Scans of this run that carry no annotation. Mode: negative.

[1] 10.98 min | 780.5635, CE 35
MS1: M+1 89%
144.0949 46
187.9096 50
277.0395 52
304.9115 100
486.2626 50
764.9067 54

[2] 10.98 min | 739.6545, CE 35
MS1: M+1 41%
98.9653 44
122.0243 51
124.8949 51
126.0869 68
145.9276 63
160.8503 61
225.8785 69
234.0365 73
236.1048 87
256.0317 84
306.2458 74
422.0589 100
518.1617 80

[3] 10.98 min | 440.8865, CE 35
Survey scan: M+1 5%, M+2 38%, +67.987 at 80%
76.0569 4
145.1717 4
146.9604 33
174.9551 100
202.9935 4
238.7781 4
281.9900 4
296.1665 4
304.9125 75
417.2953 4
428.9449 4

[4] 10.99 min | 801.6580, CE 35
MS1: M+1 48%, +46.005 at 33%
108.9373 51
120.9631 69
150.0113 81
209.8360 87
331.3216 100

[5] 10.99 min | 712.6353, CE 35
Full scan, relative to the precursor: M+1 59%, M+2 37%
88.0055 27
107.0598 26
113.9396 25
174.9563 69
244.1927 26
302.1500 23
304.9145 100
340.3326 23
543.9729 29
712.6358 35

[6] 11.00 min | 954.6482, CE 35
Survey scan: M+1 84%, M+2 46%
104.0202 2
104.1331 2
107.0437 2
113.8876 2
131.1187 3
186.1327 3
223.1290 4
282.3350 4
335.9176 3
416.4472 4
438.1723 4
759.5306 7
777.5404 37
812.6190 4
819.5059 4
819.5822 22
845.9015 5
891.6351 7
909.6456 100

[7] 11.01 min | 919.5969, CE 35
100.9327 4
115.9199 3
158.9744 5
609.5067 4
627.5191 3
741.5255 3
741.6036 100
873.6993 27

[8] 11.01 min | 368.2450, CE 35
87.9023 41
107.0922 61
114.9219 35
200.7774 36
224.0755 71
229.2152 34
296.0966 54
324.0917 100

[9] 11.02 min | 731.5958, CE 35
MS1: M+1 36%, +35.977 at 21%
109.9015 5
129.0771 6
177.8961 6
226.1952 6
268.2711 6
293.1976 6
369.6658 6
394.1638 7
461.3076 100
462.2862 11
463.2901 23
512.3127 7
552.3378 8
553.3405 23
595.3835 14
685.4377 34
731.6012 72

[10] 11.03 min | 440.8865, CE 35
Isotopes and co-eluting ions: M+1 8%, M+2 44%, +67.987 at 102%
66.0612 4
67.9339 3
86.0243 3
108.8627 4
146.9603 34
174.9550 100
197.9186 3
304.9124 90
318.8207 4
319.3055 4
356.6888 4
378.4655 4

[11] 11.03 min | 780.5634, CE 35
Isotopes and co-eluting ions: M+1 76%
132.8495 46
157.9943 48
174.9548 62
195.8310 63
262.0227 55
304.9126 100
414.8570 66
533.7985 73
632.1329 70

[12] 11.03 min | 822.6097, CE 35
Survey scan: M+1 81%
93.9783 44
97.0147 56
142.8298 73
145.0044 76
165.9912 100
206.8757 81

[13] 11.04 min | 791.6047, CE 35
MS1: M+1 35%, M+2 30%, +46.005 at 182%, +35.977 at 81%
103.0622 8
123.1547 9
124.8931 8
141.9234 10
144.9970 8
164.1833 11
189.2177 9
226.2774 12
241.8623 11
371.4121 13
396.6721 10
451.3270 11
530.8633 13
547.8190 11
583.1890 12
627.5171 42
655.5492 100
699.5574 17
745.5999 96

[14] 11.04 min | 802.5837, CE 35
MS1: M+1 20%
102.0566 33
103.0990 29
107.0988 41
112.9849 35
116.0679 36
133.9664 38
153.0688 41
167.8354 46
174.1957 46
185.9551 49
190.0087 49
201.8049 60
313.3744 57
342.0385 51
484.4353 63
524.3525 61
766.7234 100

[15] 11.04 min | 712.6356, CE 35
100.0861 18
174.9565 64
220.9016 21
230.8959 19
304.9140 100
308.0742 22
324.1356 23
333.1151 18
352.9629 18
372.9012 29
563.0854 20

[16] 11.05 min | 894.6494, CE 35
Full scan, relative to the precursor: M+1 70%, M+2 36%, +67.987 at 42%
101.9404 42
184.8279 58
333.3770 73
354.1901 76
807.3805 100

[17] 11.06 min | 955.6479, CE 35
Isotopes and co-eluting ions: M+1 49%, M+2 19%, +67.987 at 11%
107.9111 2
187.0808 3
225.1773 3
227.8228 3
354.3894 4
487.7727 4
777.5408 35
819.5816 16
891.6322 4
904.8076 4
909.6450 100

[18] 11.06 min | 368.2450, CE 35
126.1158 35
157.1975 34
224.0759 64
288.2152 46
303.0704 47
324.0915 100

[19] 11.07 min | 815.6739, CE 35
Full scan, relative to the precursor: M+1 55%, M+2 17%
90.0956 40
90.9068 46
112.9853 56
144.0058 57
170.1498 61
180.8158 64
200.7831 100
215.9952 73
452.8032 78
468.8077 89
569.1142 80
768.9294 89
808.4572 84

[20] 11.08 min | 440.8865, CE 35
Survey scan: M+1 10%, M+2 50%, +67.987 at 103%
107.1213 5
124.9455 4
133.9032 4
146.9602 31
174.9550 100
194.1284 4
250.9461 4
275.1537 4
304.9124 85
382.8991 5

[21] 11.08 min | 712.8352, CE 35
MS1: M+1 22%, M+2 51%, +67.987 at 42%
109.9144 12
174.9564 62
304.9146 100
372.9032 20
420.4852 15
440.8885 22
526.5624 14

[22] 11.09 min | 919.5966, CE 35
100.9328 4
115.9199 2
158.9745 4
609.5075 3
741.5264 3
741.6039 100
741.6813 3
873.6999 35

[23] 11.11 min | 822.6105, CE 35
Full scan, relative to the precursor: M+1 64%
90.8820 46
92.9874 40
100.9643 51
102.9008 49
140.9693 67
148.1931 86
439.0706 95
490.8800 100
515.2484 99

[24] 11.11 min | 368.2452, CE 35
87.0977 23
93.0293 23
104.0024 21
146.0311 21
171.9929 20
180.7847 21
224.0755 33
296.0974 48
324.0916 100

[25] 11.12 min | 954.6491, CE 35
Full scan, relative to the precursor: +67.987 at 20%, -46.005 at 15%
204.8671 4
313.3593 3
555.5168 3
776.5508 4
777.5424 34
802.5714 5
819.5809 17
891.6309 7
909.6453 100

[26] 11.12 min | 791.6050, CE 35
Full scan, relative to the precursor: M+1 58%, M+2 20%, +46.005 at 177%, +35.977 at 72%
93.0368 5
107.0212 8
195.8093 8
245.0251 9
251.2758 11
285.8992 11
393.4310 14
473.7127 10
547.9045 10
627.5179 47
655.5492 100
745.6008 78

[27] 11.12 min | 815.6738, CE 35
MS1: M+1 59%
111.9405 50
122.9500 45
165.1605 60
173.0071 54
180.0580 70
210.0706 60
241.2160 100
737.0845 64
794.7546 78

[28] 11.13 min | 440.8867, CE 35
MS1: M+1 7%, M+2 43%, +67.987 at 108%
72.9873 4
86.9893 4
89.0766 4
110.1177 3
146.9602 28
174.9550 100
186.1806 4
217.8148 5
302.7693 4
304.9124 88
380.9603 4

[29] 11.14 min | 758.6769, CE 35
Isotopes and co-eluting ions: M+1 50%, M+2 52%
95.0011 19
96.0280 24
99.0950 21
106.9709 31
116.1432 27
138.9602 33
144.8863 33
156.8751 35
186.7958 38
199.2474 41
212.9637 41
233.1159 36
428.3386 44
758.6768 100

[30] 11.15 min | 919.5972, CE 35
100.9328 5
158.9743 5
609.5058 6
627.5145 3
741.6034 100
873.6987 33

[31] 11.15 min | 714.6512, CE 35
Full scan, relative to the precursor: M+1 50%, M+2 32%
83.0189 90
123.0247 89
164.9275 83
243.7948 83
378.3193 100
406.8367 81
496.7483 90
625.1613 90

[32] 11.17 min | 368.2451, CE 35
69.0844 28
81.9666 23
99.9042 22
195.0467 21
224.0762 54
296.0967 39
324.0910 100
351.7836 25

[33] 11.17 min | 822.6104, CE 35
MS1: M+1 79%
124.9925 78
128.8592 67
189.9930 81
199.7835 87
200.8860 82
234.9715 89
257.9403 86
265.0059 78
312.8895 91
407.0422 94
553.6097 90
568.9924 100

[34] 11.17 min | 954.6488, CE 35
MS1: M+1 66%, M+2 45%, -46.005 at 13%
99.8800 2
166.8977 3
249.3105 3
252.8286 4
452.9886 4
559.9601 3
609.9119 4
759.5275 4
777.5428 35
802.5712 6
803.7817 4
819.5814 19
849.5700 4
879.6016 3
891.6255 5
909.6449 100

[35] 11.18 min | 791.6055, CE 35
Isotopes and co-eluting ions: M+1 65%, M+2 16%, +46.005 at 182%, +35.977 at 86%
94.0125 5
112.9628 6
114.1347 6
121.1281 6
122.0739 6
266.1865 11
356.4236 10
377.8008 11
454.7339 9
477.7636 10
490.1485 9
552.3168 10
627.5183 44
634.9947 11
655.5497 100
696.3248 10
699.5582 13
745.3984 13
745.6002 77

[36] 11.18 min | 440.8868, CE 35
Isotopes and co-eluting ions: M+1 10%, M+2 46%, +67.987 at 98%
90.9825 4
105.0231 5
146.9602 27
164.8681 4
174.9551 100
188.9794 4
267.7894 4
304.9125 85

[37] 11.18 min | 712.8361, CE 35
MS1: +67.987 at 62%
174.9563 71
281.2421 17
304.9148 100
372.9036 17
440.8900 32
482.0630 14
485.9397 13
496.4720 13

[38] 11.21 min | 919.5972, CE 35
100.9327 5
158.9747 3
609.5056 3
627.5180 2
741.6036 100
741.6819 2
873.6989 28

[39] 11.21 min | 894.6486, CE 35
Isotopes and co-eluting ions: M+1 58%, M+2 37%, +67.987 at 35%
156.0241 61
160.9979 63
215.2263 80
229.1394 80
268.0414 85
283.2530 82
401.4830 86
461.3004 91
642.5867 95
726.8690 100

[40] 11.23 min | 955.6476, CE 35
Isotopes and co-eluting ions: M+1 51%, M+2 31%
101.0743 3
151.1173 3
265.0938 3
339.0119 3
380.6528 3
421.5016 4
434.2625 3
443.6928 3
469.3752 3
687.4877 4
777.5406 31
802.5780 5
819.5813 21
891.6329 5
909.6444 100

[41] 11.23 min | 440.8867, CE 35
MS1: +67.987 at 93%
94.0160 3
107.0799 4
146.9603 27
156.8510 4
171.2012 4
174.9551 100
230.0038 4
283.8924 4
304.9124 94
376.4218 4
423.7220 4

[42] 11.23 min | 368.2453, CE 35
64.8951 34
90.1224 33
109.9302 35
126.8559 30
155.8998 33
176.9821 40
220.9973 39
224.0755 100
296.0970 80
324.0912 77

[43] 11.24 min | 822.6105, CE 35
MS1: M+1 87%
121.0948 74
124.0326 79
130.8243 68
183.9208 85
448.1681 93
747.4339 100

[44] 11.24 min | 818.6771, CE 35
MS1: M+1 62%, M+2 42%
92.0257 5
96.8957 4
98.8720 5
100.9048 7
102.9234 6
107.0686 7
108.0434 5
125.9637 7
141.8890 7
223.1561 8
231.8564 8
268.7422 9
818.6766 100

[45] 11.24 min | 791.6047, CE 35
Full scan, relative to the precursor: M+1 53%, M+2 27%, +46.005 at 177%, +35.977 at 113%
102.9674 5
155.9193 7
183.9222 7
274.9871 7
556.7210 8
627.5176 29
652.1984 9
655.5497 100
745.5987 54

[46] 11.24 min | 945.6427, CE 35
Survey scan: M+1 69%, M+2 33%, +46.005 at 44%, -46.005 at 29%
96.8997 40
107.0970 41
112.9849 100
136.1581 49
138.8169 59
142.0714 54
152.0742 61
219.1277 69
221.1159 67
474.9234 77
833.1382 76

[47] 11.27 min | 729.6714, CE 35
92.2965 19
97.4726 25
109.9739 22
134.3827 21
147.2849 22
147.2940 44
147.3030 43
147.3125 100
147.3221 35
147.3313 32
147.3410 22
173.4009 67
173.4104 91
176.2300 22
211.2710 21
237.3462 20
282.4814 22
673.6076 26

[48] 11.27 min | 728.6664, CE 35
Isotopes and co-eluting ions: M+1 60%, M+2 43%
106.9710 94
266.2382 86
470.1846 90
672.9080 86
707.1826 100
708.5385 91

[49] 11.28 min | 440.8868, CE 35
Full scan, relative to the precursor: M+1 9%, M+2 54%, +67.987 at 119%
106.9741 4
112.9417 3
143.9105 4
146.9603 33
166.9226 4
174.9551 100
304.9124 76

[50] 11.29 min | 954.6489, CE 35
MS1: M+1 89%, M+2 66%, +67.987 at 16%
101.0712 3
107.0540 2
142.0440 3
215.0627 3
222.7522 3
224.1039 3
253.2397 4
259.8949 3
274.0946 4
680.0691 3
776.5488 7
777.5440 30
819.5800 16
901.7151 4
909.6447 100

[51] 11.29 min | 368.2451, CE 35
87.8668 24
206.1699 23
224.0760 49
296.0951 51
309.0281 27
324.0918 100
364.4167 22

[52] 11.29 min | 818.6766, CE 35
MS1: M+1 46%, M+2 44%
110.8860 13
116.0830 12
124.9819 13
159.0347 14
362.0547 20
389.0924 18
503.2200 21
563.9481 19
575.5818 18
780.7426 34
818.6768 100

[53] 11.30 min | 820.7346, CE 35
106.9828 64
108.9475 53
133.0404 56
162.1706 81
246.1110 91
315.3929 90
399.3793 84
426.1192 100
525.8199 93
674.8357 89

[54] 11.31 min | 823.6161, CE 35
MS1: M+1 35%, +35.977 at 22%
134.1756 11
237.0599 12
289.8503 17
510.2102 15
777.5342 100

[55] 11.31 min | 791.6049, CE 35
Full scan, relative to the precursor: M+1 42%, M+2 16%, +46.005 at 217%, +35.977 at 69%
105.8559 5
105.8604 6
110.1082 5
155.0803 7
158.0619 8
170.1797 7
181.8518 7
186.1980 8
243.9557 7
319.9617 10
627.5182 33
655.5497 100
699.5635 13
712.5720 9
745.5992 98

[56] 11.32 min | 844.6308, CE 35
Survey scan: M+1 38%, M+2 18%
97.8812 55
119.9558 47
120.8475 53
401.9323 74
420.4935 81
548.3303 79
627.5176 100
751.0703 94

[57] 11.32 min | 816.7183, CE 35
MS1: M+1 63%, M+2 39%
106.9196 12
128.1481 12
164.2063 17
226.2635 18
268.2010 18
333.8178 20
498.4511 70
780.7407 100
816.7189 45

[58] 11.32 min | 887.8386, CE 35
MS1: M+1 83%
105.8483 7
176.8891 10
214.0714 10
226.8751 10
230.8377 10
274.1657 11
277.8725 13
339.3252 37
367.3552 13
369.3505 10
447.9485 12
467.6821 10
540.3012 11
547.5053 22
603.5707 13
635.1310 12
667.4927 12
681.2976 12
825.8414 22
887.8384 100

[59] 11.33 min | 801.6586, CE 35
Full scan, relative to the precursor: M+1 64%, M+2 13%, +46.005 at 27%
227.2002 100
232.9593 17
267.3351 16
789.4333 20

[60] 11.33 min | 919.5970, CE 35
100.9329 5
115.9200 3
158.9744 5
609.5088 3
627.5197 3
741.5265 2
741.6044 100
741.6826 2
873.6998 44
873.7817 2

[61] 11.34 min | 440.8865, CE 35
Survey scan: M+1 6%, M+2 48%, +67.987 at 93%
77.0369 4
137.0950 4
146.9603 31
174.9550 96
277.1887 4
278.9968 4
302.2728 5
304.9122 100

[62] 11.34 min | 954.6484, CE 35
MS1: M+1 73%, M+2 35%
109.8911 2
118.0192 3
272.7465 4
280.9411 4
339.2899 4
377.2733 4
392.3977 4
481.3581 5
539.8005 4
644.1829 4
662.2292 4
759.5279 5
761.5052 5
777.5437 32
819.5800 18
891.6350 5
909.6455 100

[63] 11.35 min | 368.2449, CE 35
112.8662 39
128.9959 40
147.0777 38
224.0761 100
294.3116 41
296.0966 68
306.7511 38
310.2269 34
311.0795 33
324.0924 86

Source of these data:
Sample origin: Homo sapiens
Instrument: Obitrap ID-X Tribrid
Sample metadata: decomposition stage: Skeletonised; clinical group: deceased body donor; method: HILIC, negative ESI, metabolomics; material: tibial bone; time: 834 days post-mortem
Project: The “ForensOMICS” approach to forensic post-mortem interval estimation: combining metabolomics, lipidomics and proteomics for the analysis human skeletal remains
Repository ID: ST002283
